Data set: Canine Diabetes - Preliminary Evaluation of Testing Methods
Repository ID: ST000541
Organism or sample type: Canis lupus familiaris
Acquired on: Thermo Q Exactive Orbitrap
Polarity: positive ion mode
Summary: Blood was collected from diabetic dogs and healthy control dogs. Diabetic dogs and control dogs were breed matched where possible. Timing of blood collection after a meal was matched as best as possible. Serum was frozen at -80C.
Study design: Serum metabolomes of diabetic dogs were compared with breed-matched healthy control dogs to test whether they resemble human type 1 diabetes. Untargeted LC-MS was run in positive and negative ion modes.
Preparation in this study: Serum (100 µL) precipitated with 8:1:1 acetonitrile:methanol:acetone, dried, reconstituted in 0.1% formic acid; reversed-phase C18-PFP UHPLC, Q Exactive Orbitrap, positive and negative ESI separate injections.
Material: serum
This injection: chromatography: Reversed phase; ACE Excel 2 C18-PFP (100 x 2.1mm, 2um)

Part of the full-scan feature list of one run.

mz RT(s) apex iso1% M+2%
70.0125 608 8.0e5 - -
143.9965 608 3.2e5 - -
83.5168 608 2.1e5 - -
79.0178 608 2.0e5 - -
82.5371 609 3.4e5 - -
94.5456 609 2.4e5 - -
191.1636 609 1.2e6 10 -
82.0221 609 5.7e5 - -
311.1456 609 2.0e5 19 -
95.0438 610 2.6e5 - -
209.1167 610 3.7e5 14 -
82.0220 611 5.4e5 - -
90.5067 612 4.6e5 - -
83.5168 612 1.9e5 - -
89.5066 612 1.3e6 - -
95.0438 613 2.6e5 - -
83.5168 613 2.1e5 - -
102.0608 613 3.3e5 - -
79.0178 614 2.0e5 - -
89.5066 614 1.2e6 - -
109.0416 615 2.2e5 - -
79.0177 616 1.8e5 - -
90.5067 616 4.5e5 - -
82.5371 617 3.0e5 - -
89.5066 617 1.3e6 - -
82.0221 617 6.3e5 - -
102.0065 617 3.0e5 - -
79.0177 617 2.0e5 - -
99.0138 618 2.4e5 - -
82.5371 618 3.0e5 - -
83.5168 619 1.9e5 - -
227.1272 619 2.7e5 13 -
92.5223 619 3.6e5 - -
82.5371 619 3.1e5 - -
174.0671 619 2.5e5 20 -
500.3783 619 2.0e5 32 -
209.1167 619 3.0e5 13 -
170.0596 620 5.0e5 16 -
90.5067 620 4.5e5 - -
154.5386 620 2.9e5 18 -
175.0518 620 2.8e5 17 -
311.1456 620 1.8e5 20 -
353.2313 620 1.1e6 23 3
335.2207 620 1.1e6 26 4
216.6060 620 9.2e5 26 -
317.2102 620 3.9e5 21 -
388.2684 620 2.6e5 20 -
393.2237 620 2.1e5 29 -
225.6111 620 1.8e5 27 -
83.5168 620 2.1e5 - -
90.5067 620 4.6e5 - -
91.5044 620 1.8e5 - -
88.0756 621 2.4e5 - -
95.0438 621 2.8e5 - -
92.5223 622 3.5e5 - -
70.0125 622 7.6e5 - -
225.1115 622 3.1e5 - -
82.0221 622 5.9e5 - -
312.2160 622 2.5e5 16 -
387.2729 622 1.8e5 - -
82.5371 623 3.6e5 - -
83.5168 623 2.1e5 - -
291.2159 623 2.4e5 20 -
91.5044 623 1.9e5 - -
79.0178 623 2.0e5 - -
288.2162 623 4.5e5 15 -
83.5168 623 2.0e5 - -
313.1977 623 1.8e5 20 -
90.5067 624 4.9e5 - -
82.5371 624 3.0e5 - -
91.5044 624 1.9e5 - -
90.5067 625 5.2e5 - -
79.0178 625 2.1e5 - -
89.5066 625 1.3e6 - -
95.0438 625 2.8e5 - -
99.0138 625 2.3e5 - -
310.2003 626 2.0e5 28 -
106.0287 626 1.8e5 - -
70.0125 626 7.7e5 - -
82.5371 626 3.4e5 - -
229.1429 626 2.0e5 - -
91.5045 626 2.0e5 - -
123.0802 627 2.5e5 - -
513.2711 627 3.2e5 56 -
520.2787 627 2.9e5 66 -
79.0178 627 2.0e5 - -
242.6321 628 3.8e5 27 -
405.2837 628 5.7e5 28 -
387.2731 628 2.3e5 27 -
422.3104 628 2.0e5 19 -
427.2657 628 9.9e5 22 4
300.2163 628 1.8e5 19 -
177.0780 628 1.2e6 12 -
132.0806 629 2.3e5 - -
237.1113 629 5.9e5 14 -
167.5513 629 8.1e5 18 -
188.0645 629 5.5e5 17 -
155.1063 630 2.4e5 - -
82.0220 630 5.5e5 - -
82.5371 631 3.1e5 - -
